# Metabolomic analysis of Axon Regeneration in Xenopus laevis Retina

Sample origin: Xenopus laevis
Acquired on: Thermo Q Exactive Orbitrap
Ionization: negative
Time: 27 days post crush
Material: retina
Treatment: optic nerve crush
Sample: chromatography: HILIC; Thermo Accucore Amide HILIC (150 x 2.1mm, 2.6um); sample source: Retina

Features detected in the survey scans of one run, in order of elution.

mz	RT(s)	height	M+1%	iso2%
438.2437	62	1.3e4	-	-
308.1716	62	1.3e4	-	-
165.8358	62	1.3e4	-	-
409.1919	62	1.2e4	-	-
177.8441	62	1.2e4	-	-
146.9378	62	1.2e4	-	-
183.9197	62	1.1e4	-	-
498.2799	62	1.1e4	-	-
373.2152	62	1.1e4	-	-
300.0316	62	1.1e4	-	-
484.2646	62	1.1e4	-	-
144.0558	62	1.1e4	-	-
156.8728	62	1.1e4	-	-
180.8757	62	1.1e4	-	-
248.9734	62	1.0e4	-	-
309.0668	62	1.0e4	-	-
128.9982	62	1.0e4	-	-
437.6876	62	1.0e4	-	-
87.7128	62	9.7e3	-	-
116.0244	62	9.7e3	-	-
182.8739	62	9.6e3	-	-
262.1200	62	9.1e3	-	-
110.9327	62	8.9e3	-	-
428.1219	62	8.7e3	-	-
193.8151	65	1.2e5	-	-
172.0842	66	3.6e4	-	-
164.8353	68	1.6e5	-	-
180.9724	68	6.3e4	-	-
221.8000	68	3.0e4	-	-
82.9529	68	2.1e4	-	-
119.9459	68	1.6e4	-	-
104.9527	68	1.5e4	-	-
170.9435	68	1.1e4	-	-
146.9651	68	1.1e4	-	-
190.9279	70	1.7e5	-	-
138.8591	70	1.6e5	-	-
235.0835	70	1.5e5	-	-
187.8604	70	1.0e5	-	-
189.8575	70	6.4e4	-	-
180.8990	70	6.3e4	-	-
170.8701	70	4.7e4	-	-
128.9585	70	4.5e4	-	-
146.9377	70	4.0e4	-	-
189.9310	70	3.2e4	-	-
182.8961	70	2.2e4	-	-
264.9347	70	1.7e4	-	-
179.9021	70	1.3e4	-	-
126.8799	70	1.2e4	-	-
123.9010	71	1.9e5	-	-
137.0082	71	8.6e4	-	-
248.9605	71	4.6e4	-	-
246.8050	71	4.5e4	-	-
309.9586	71	3.2e4	-	-
172.8672	71	2.8e4	-	-
129.9748	71	2.6e4	-	-
316.9480	71	2.3e4	-	-
158.8699	71	2.2e4	-	-
229.7908	71	2.1e4	-	-
235.9260	71	1.8e4	-	-
230.7661	71	1.7e4	-	-
258.9160	71	1.7e4	-	-
384.9357	71	1.4e4	-	-
196.9465	71	1.4e4	-	-
248.8025	71	1.4e4	-	-
139.8960	71	1.2e4	-	-
267.7482	71	1.1e4	-	-
269.7461	71	1.0e4	-	-
312.7314	72	1.0e5	3	72
310.7334	72	5.9e4	-	-
316.7266	72	2.7e4	-	-
212.8344	72	1.7e4	-	-
160.8669	72	1.5e4	-	-
231.8291	72	1.1e4	-	-
214.8326	72	1.0e4	-	-
179.8616	73	1.5e4	-	-
227.7935	75	1.5e5	-	-
187.8604	75	1.3e5	-	-
139.0009	75	9.6e4	-	-
305.9634	75	9.3e4	-	-
307.9609	75	8.9e4	-	-
142.8957	75	8.9e4	-	-
125.8992	75	8.0e4	-	-
180.8990	75	7.9e4	-	-
180.9724	75	7.1e4	-	-
186.1030	75	6.2e4	-	-
125.8980	75	5.2e4	-	-
159.8686	75	5.2e4	-	-
244.8067	75	5.1e4	-	-
146.9377	75	5.0e4	-	-
128.9586	75	4.3e4	-	-
248.9605	75	4.2e4	-	-
178.8148	75	3.9e4	-	-
144.8939	75	3.4e4	-	-
176.8166	75	3.0e4	-	-
127.8963	75	2.5e4	-	-
107.9927	75	2.4e4	-	-
316.9481	75	2.4e4	-	-
232.7637	75	2.3e4	-	-
138.0046	75	2.2e4	-	-
98.9056	75	2.1e4	-	-
234.7615	75	1.9e4	-	-
193.8150	75	1.6e4	-	-
325.1845	75	1.5e4	-	-
146.8909	75	1.4e4	-	-
233.8273	75	1.4e4	-	-
326.8301	75	1.2e4	-	-
100.9038	75	1.2e4	-	-
222.8036	75	1.2e4	-	-
383.1573	75	1.1e4	-	-
257.8193	75	1.0e4	-	-
171.8312	75	1.0e4	-	-
155.8733	80	2.0e5	10	-
190.9280	82	2.5e5	-	-
123.9011	82	2.1e5	-	-
189.8576	82	2.1e5	-	-
159.8687	82	2.0e5	-	-
305.9636	82	1.7e5	9	88
345.1837	82	1.6e5	24	-
227.7938	82	1.1e5	10	-
142.8958	82	1.0e5	-	-
191.0000	82	9.9e4	-	-
180.8991	82	9.7e4	-	-
178.8149	82	8.6e4	-	-
125.8993	82	7.4e4	-	-
158.8460	82	7.3e4	-	-
105.9593	82	7.0e4	-	-
170.8702	82	6.5e4	-	-
186.0015	82	6.3e4	-	-
176.8168	82	6.3e4	-	-
309.9587	82	5.8e4	-	-
146.9378	82	5.7e4	-	-
125.8982	82	5.7e4	-	-
172.8672	82	5.1e4	-	-
244.8069	82	4.7e4	-	-
144.8940	82	4.3e4	-	-
235.9261	82	4.0e4	-	-
256.0497	82	4.0e4	-	-
189.9311	82	3.9e4	-	-
246.8051	82	3.8e4	-	-
166.8325	82	3.7e4	-	-
177.8649	82	3.7e4	-	-
336.0782	82	3.5e4	-	-
174.0878	82	3.5e4	-	-
127.8964	82	3.3e4	-	-
248.9606	82	3.3e4	-	-
191.8547	82	3.3e4	-	-
182.8962	82	3.2e4	-	-
144.8928	82	3.0e4	-	-
214.8797	82	2.7e4	-	-
136.9089	82	2.5e4	-	-
185.8653	82	2.4e4	-	-
314.1127	82	2.3e4	-	-
98.9056	82	1.9e4	-	-
165.9023	82	1.9e4	-	-
277.1310	82	1.7e4	-	-
192.9285	82	1.6e4	-	-
146.9075	82	1.6e4	-	-
248.8872	82	1.5e4	-	-
180.8131	82	1.5e4	-	-
248.8024	82	1.5e4	-	-
188.9326	82	1.5e4	-	-
126.8800	82	1.4e4	-	-
249.0995	82	1.4e4	-	-
100.9039	82	1.4e4	-	-
158.8700	82	1.3e4	-	-
179.9023	82	1.3e4	-	-
318.0875	82	1.3e4	-	-
180.8117	82	1.3e4	-	-
179.8618	82	1.3e4	-	-
210.8837	82	1.2e4	-	-
131.0353	82	1.2e4	-	-
245.9888	82	1.2e4	-	-
258.0468	82	1.1e4	-	-
141.8671	82	1.0e4	-	-
139.8961	82	9.3e3	-	-
183.9197	82	8.8e3	-	-
92.0058	83	2.3e5	-	-
93.0067	83	8.6e4	-	-
90.9942	83	1.9e4	-	-
118.0135	83	1.6e4	-	-
91.0258	83	1.3e4	-	-
90.9979	83	1.2e4	-	-
167.9002	83	9.8e3	-	-
238.8582	83	9.5e3	-	-
158.0716	83	9.4e3	-	-
107.9927	84	3.4e4	-	-
172.0832	85	1.6e5	-	-
187.8604	85	1.6e5	-	-
172.0912	85	1.4e5	-	-
113.9878	85	8.3e4	-	-
206.0125	85	3.4e4	-	-
236.0959	85	2.9e4	-	-
441.6817	85	2.9e4	-	-
287.1517	85	2.7e4	-	-
172.0277	85	2.6e4	-	-
439.6844	85	2.5e4	-	-
172.0800	85	2.3e4	-	-
422.2304	85	2.2e4	-	-
117.0183	85	2.2e4	-	-
132.8690	85	2.2e4	-	-
